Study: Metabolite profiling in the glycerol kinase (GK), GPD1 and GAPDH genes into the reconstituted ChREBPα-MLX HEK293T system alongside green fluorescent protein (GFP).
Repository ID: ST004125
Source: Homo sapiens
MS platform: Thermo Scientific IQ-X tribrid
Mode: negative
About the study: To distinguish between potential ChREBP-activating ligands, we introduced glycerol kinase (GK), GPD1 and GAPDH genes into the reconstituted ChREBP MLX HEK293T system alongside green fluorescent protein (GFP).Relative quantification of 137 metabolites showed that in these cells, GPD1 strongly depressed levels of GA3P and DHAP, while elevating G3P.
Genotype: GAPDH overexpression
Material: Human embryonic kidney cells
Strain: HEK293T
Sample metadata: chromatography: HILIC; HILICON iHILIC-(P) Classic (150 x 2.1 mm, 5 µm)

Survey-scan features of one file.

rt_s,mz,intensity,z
96,355.176,3.7e4,-
96,267.053,3.7e4,-
96,347.171,3.7e4,-
96,373.187,3.3e4,-
96,102.020,3.2e4,-
96,341.124,3.1e4,-
96,217.144,3.1e4,-
96,305.124,2.8e4,-
96,157.062,2.8e4,-
96,387.202,2.7e4,-
96,151.113,2.6e4,-
96,361.187,2.6e4,-
96,329.197,2.5e4,-
96,168.103,2.5e4,-
96,581.240,2.2e4,-
96,319.140,1.9e4,-
96,373.150,1.8e4,-
98,257.139,2.1e5,1
98,213.113,2.0e5,-
98,175.097,2.0e5,-
98,239.092,2.0e5,1
98,275.113,1.2e5,-
98,297.170,1.1e5,-
98,301.129,1.1e5,1
98,241.072,7.9e4,-
98,136.892,7.3e4,-
98,261.098,7.1e4,-
98,205.160,7.1e4,-
98,203.056,6.5e4,-
98,203.129,6.2e4,-
98,281.248,6.1e4,-
98,181.087,6.1e4,-
98,155.035,5.4e4,-
98,341.160,5.2e4,-
98,317.160,5.0e4,-
98,331.176,4.6e4,-
98,149.994,4.6e4,-
98,345.155,4.4e4,-
98,289.165,4.3e4,-
98,91.022,4.3e4,-
98,329.124,3.9e4,-
98,297.098,3.7e4,-
98,343.140,3.6e4,-
98,165.092,3.4e4,-
98,273.171,3.3e4,-
98,239.140,3.1e4,-
98,109.066,2.9e4,-
98,315.217,2.7e4,-
98,216.124,2.6e4,-
98,135.895,2.4e4,-
98,333.155,2.1e4,-
98,345.192,2.0e4,-
99,183.066,1.8e5,-
99,153.092,1.6e5,-
99,155.108,1.3e5,-
99,137.024,1.3e5,-
99,233.103,1.1e5,-
99,163.076,1.1e5,-
99,219.124,9.1e4,-
99,374.245,9.1e4,-
99,496.268,6.9e4,-
99,142.100,6.1e4,-
99,235.170,3.2e4,-
99,154.051,1.9e4,-
101,197.082,1.7e5,-
101,243.087,1.6e5,-
101,663.291,1.5e5,1
101,261.134,1.2e5,-
101,123.045,1.1e5,-
101,287.113,1.1e5,-
101,204.033,9.8e4,-
101,302.107,8.9e4,-
101,448.307,7.2e4,-
101,160.044,6.9e4,-
101,330.203,6.2e4,-
101,303.145,6.0e4,-
101,569.273,6.0e4,-
101,139.007,5.1e4,-
101,229.156,5.0e4,-
101,170.082,3.4e4,-
101,154.087,3.3e4,-
101,238.108,3.0e4,-
102,225.077,8.5e4,-
102,844.570,8.5e4,1
102,103.004,8.1e4,-
102,235.119,7.2e4,-
102,259.082,6.7e4,-
102,149.061,6.7e4,-
102,167.035,6.6e4,-
102,699.496,5.9e4,1
102,842.554,5.6e4,-
102,868.570,5.1e4,-
102,228.096,5.0e4,-
102,301.202,4.3e4,-
102,286.177,4.0e4,-
102,245.067,3.6e4,-
102,233.139,3.5e4,-
102,330.135,2.7e4,-
102,154.998,2.5e4,-
102,758.569,2.5e4,-
